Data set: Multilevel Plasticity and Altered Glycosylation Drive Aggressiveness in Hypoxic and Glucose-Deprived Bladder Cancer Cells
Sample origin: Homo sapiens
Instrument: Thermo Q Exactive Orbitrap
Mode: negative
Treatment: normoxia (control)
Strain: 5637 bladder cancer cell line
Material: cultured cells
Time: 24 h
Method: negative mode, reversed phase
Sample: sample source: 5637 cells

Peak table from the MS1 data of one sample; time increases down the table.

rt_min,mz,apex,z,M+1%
15.54,176.8431,3.9e5,-,-
15.54,470.8415,3.6e5,-,-
15.54,222.8995,3.6e5,-,-
15.54,648.7920,3.3e5,-,-
15.54,539.8261,3.0e5,-,-
15.54,135.9123,2.7e5,-,-
15.54,669.7851,2.6e5,-,-
15.54,129.0913,2.5e5,-,-
15.54,223.7986,2.4e5,-,-
15.54,474.8594,2.2e5,-,-
15.54,152.0348,2.2e5,-,-
15.54,422.8853,2.2e5,-,-
15.54,607.8141,1.7e5,-,-
15.54,358.9737,1.5e5,-,-
15.54,225.7962,1.5e5,-,-
15.54,185.1544,1.3e5,-,-
15.56,316.8591,6.5e5,-,-
15.56,100.9028,5.7e5,-,-
15.56,292.8924,5.2e5,-,-
15.56,208.9483,4.8e5,-,-
15.56,102.9011,4.8e5,-,-
15.56,200.9197,4.7e5,-,-
15.56,428.8677,4.3e5,-,-
15.56,158.9281,3.9e5,-,-
15.56,602.7941,3.4e5,-,-
15.56,318.8560,3.3e5,-,-
15.56,155.0263,3.2e5,-,-
15.56,100.9525,2.5e5,-,-
15.56,344.9023,2.4e5,-,-
15.56,324.9090,2.0e5,-,-
15.56,306.8305,1.8e5,-,-
15.56,180.8400,1.6e5,-,-
15.56,227.2020,1.3e5,-,-
15.58,157.1229,6.2e5,-,-
15.58,115.0756,3.9e5,-,-
15.58,110.9835,3.8e5,-,-
15.58,540.8236,3.7e5,-,-
15.58,204.9568,3.2e5,-,-
15.58,256.9214,2.7e5,-,-
15.58,670.7823,2.5e5,-,-
15.58,392.8970,2.5e5,-,-
15.58,101.0598,2.4e5,-,-
15.58,178.8434,2.2e5,-,-
15.58,137.0349,2.0e5,-,-
15.58,204.9443,2.0e5,-,-
15.58,237.9571,1.9e5,-,-
15.58,178.8400,1.3e5,-,-
15.60,460.8054,4.0e5,-,-
15.60,264.8740,2.8e5,-,-
15.60,476.7777,2.7e5,-,-
15.60,115.9199,2.6e5,-,-
15.60,222.8636,2.2e5,-,-
15.60,376.8868,2.1e5,-,-
15.60,180.9648,2.1e5,-,-
15.60,460.8396,2.0e5,-,-
15.60,80.9738,1.5e5,-,-
15.60,159.9464,1.4e5,-,-
15.60,190.9374,1.4e5,-,-
15.60,256.9379,1.3e5,-,-
15.60,438.8235,1.1e5,-,-
15.62,136.9829,6.4e5,-,-
15.62,262.8592,6.1e5,-,-
15.62,250.8590,5.9e5,-,-
15.62,202.9611,5.4e5,-,-
15.62,254.9423,4.2e5,-,-
15.62,182.9774,3.5e5,-,-
15.62,263.9167,3.4e5,-,-
15.62,340.8369,3.3e5,-,-
15.62,184.9504,3.3e5,-,-
15.62,376.8523,3.0e5,-,-
15.62,370.8698,3.0e5,-,-
15.62,392.8481,2.0e5,-,-
15.62,226.9461,2.0e5,-,-
15.62,291.9117,1.9e5,-,-
15.62,322.9299,1.6e5,-,-
15.62,464.7777,1.3e5,-,-
15.62,92.9190,1.3e5,-,-
15.62,157.0115,1.2e5,-,-
15.62,176.8577,1.2e5,-,-
15.62,208.9612,1.2e5,-,-
15.64,519.3291,4.2e5,-,-
15.64,184.9628,3.3e5,-,-
15.64,252.9040,3.2e5,-,-
15.64,137.9170,3.1e5,-,-
15.64,306.9382,3.1e5,-,-
15.64,386.8430,2.8e5,-,-
15.64,297.8389,2.8e5,-,-
15.64,547.3240,2.3e5,-,-
15.64,438.8574,2.2e5,-,-
15.64,342.9166,1.3e5,-,-
15.66,356.8935,5.9e5,-,-
15.66,320.9342,5.8e5,-,-
15.66,340.9214,5.1e5,-,-
15.66,212.9581,4.8e5,-,-
15.66,232.7644,4.6e5,-,-
15.66,190.9751,4.6e5,-,-
15.66,138.8595,4.1e5,-,-
15.66,386.8825,4.0e5,-,-
15.66,278.9503,3.7e5,-,-
15.66,308.9417,3.3e5,-,-
15.66,326.8310,3.1e5,-,-
15.66,420.8598,3.0e5,-,-
15.66,346.9385,2.8e5,-,-
15.66,380.9138,2.6e5,-,-
15.66,448.8546,2.5e5,-,-
15.66,358.8886,2.5e5,-,-
15.66,230.7668,2.5e5,-,-
15.66,234.7618,2.4e5,-,-
15.66,352.8715,2.4e5,-,-
15.66,224.9511,2.3e5,-,-
15.66,290.9014,2.3e5,-,-
15.66,366.9123,2.2e5,-,-
15.66,378.8755,2.1e5,-,-
15.66,317.8994,2.1e5,-,-
15.66,368.9162,1.9e5,-,-
15.66,374.9334,1.8e5,-,-
15.66,396.8732,1.5e5,-,-
15.66,90.9970,1.5e5,-,-
15.66,359.8991,1.5e5,-,-
15.66,378.8461,1.5e5,-,-
15.66,370.9110,1.4e5,-,-
15.66,355.8964,1.4e5,-,-
15.66,406.8211,1.4e5,-,-
15.66,406.8702,1.3e5,-,-
15.66,300.9034,1.3e5,-,-
15.66,488.8472,1.3e5,-,-
15.66,367.8471,1.2e5,-,-
15.68,218.9706,5.6e5,-,-
15.68,338.9175,5.5e5,-,-
15.68,118.0082,5.1e5,-,-
15.68,229.9594,5.0e5,-,-
15.68,162.9825,4.9e5,-,-
15.68,310.8580,4.8e5,-,-
15.68,328.8984,4.2e5,-,-
15.68,194.9898,4.1e5,-,-
15.68,236.9689,3.6e5,-,-
15.68,270.9424,2.9e5,-,-
15.68,146.0033,2.8e5,-,-
15.68,192.9935,2.8e5,-,-
15.68,310.9224,2.3e5,-,-
15.68,284.9186,2.1e5,-,-
15.68,368.8449,2.1e5,-,-
15.68,348.9292,2.0e5,-,-
15.68,226.9814,1.8e5,-,-
15.68,172.8300,1.8e5,-,-
15.68,222.9852,1.8e5,-,-
15.68,242.9349,1.8e5,-,-
15.68,298.9371,1.7e5,-,-
15.68,220.9885,1.7e5,-,-
15.68,322.8926,1.6e5,-,-
15.68,268.9536,1.6e5,-,-
15.68,180.8614,1.5e5,-,-
15.68,141.9591,1.5e5,-,-
15.68,330.8939,1.5e5,-,-
15.68,174.8650,1.4e5,-,-
15.68,312.8554,1.4e5,-,-
15.68,232.9150,1.3e5,-,-
15.68,294.8805,1.2e5,-,-
15.68,408.7904,1.1e5,-,-
15.68,350.8678,1.1e5,-,-
15.68,163.8818,8.9e4,-,-
15.70,245.9842,5.9e5,-,-
15.70,179.0433,4.8e5,-,-
15.70,178.9671,4.3e5,-,-
15.70,185.9495,4.2e5,-,-
15.70,176.9984,3.5e5,-,-
15.70,170.8331,3.3e5,-,-
15.70,87.0077,3.1e5,-,-
15.70,168.8359,3.1e5,-,-
15.70,248.9130,2.5e5,-,-
15.70,249.9114,2.0e5,-,-
15.70,175.9204,1.9e5,-,-
15.70,201.9940,1.8e5,-,-
15.70,266.9529,1.8e5,-,-
15.70,188.9491,1.7e5,-,-
15.70,173.9983,1.7e5,-,-
15.70,281.0107,1.4e5,-,-
15.70,395.8426,1.3e5,-,-
15.70,384.8886,1.3e5,-,-
15.70,257.9553,1.2e5,-,-
15.70,258.9528,1.2e5,-,-
15.70,248.8879,1.1e5,-,-
15.70,226.9980,1.1e5,-,-
15.70,508.8332,1.0e5,-,-
15.70,183.9538,1.0e5,-,-
15.70,295.9672,9.8e4,-,-
15.72,267.9720,5.2e5,-,-
15.72,267.9220,3.7e5,-,-
15.72,140.9534,3.6e5,-,-
15.72,161.8841,3.6e5,-,-
15.72,150.9887,3.6e5,-,-
15.72,268.9196,2.5e5,-,-
15.72,242.8764,2.1e5,-,-
15.72,259.9344,1.9e5,-,-
15.72,179.0065,1.6e5,-,-
15.72,165.8918,1.5e5,-,-
15.72,288.8072,1.2e5,-,-
15.72,154.9594,1.2e5,-,-
15.75,300.8910,6.1e5,-,-
15.75,159.8864,5.7e5,-,-
